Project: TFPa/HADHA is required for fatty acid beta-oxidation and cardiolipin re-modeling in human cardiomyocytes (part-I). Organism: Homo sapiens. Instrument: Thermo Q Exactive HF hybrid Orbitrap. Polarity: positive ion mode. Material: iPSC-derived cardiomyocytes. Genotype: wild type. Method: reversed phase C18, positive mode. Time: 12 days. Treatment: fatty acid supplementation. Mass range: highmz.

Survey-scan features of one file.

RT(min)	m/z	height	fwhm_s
6.03	1945.470	1.9e5	4
6.03	1972.976	1.8e5	4
6.03	1659.168	1.7e5	3
6.03	1660.135	1.7e5	6
6.03	1624.689	1.7e5	4
6.03	1965.473	1.6e5	4
6.03	1956.970	1.6e5	4
6.03	1576.677	1.5e5	3
6.03	1949.463	1.5e5	3
6.03	1954.467	1.3e5	6
6.03	1251.828	1.2e5	4
6.03	1620.663	1.1e5	5
6.03	1667.201	1.1e5	3
6.03	1676.166	1.1e5	3
6.03	1661.158	1.1e5	4
6.03	1637.694	9.5e4	2
6.03	1938.965	9.0e4	3
6.03	1657.669	9.0e4	4
6.03	1263.366	7.9e4	4
6.03	1921.953	7.2e4	3
6.03	1226.861	5.2e4	3
6.04	1591.699	3.6e5	6
6.04	1209.388	2.7e5	5
6.04	1966.969	2.7e5	5
6.04	1593.695	2.5e5	3
6.04	1572.664	2.3e5	3
6.04	1984.494	2.0e5	4
6.04	1981.497	2.0e5	2
6.04	1980.996	1.9e5	2
6.04	1209.885	1.8e5	5
6.04	1970.474	1.8e5	3
6.04	1632.675	1.7e5	4
6.04	1650.156	1.6e5	4
6.04	1613.166	1.6e5	3
6.04	1961.456	1.5e5	5
6.04	1951.968	1.5e5	5
6.04	1238.863	1.4e5	5
6.04	1559.669	1.3e5	3
6.04	1238.380	1.3e5	4
6.04	1216.867	1.0e5	4
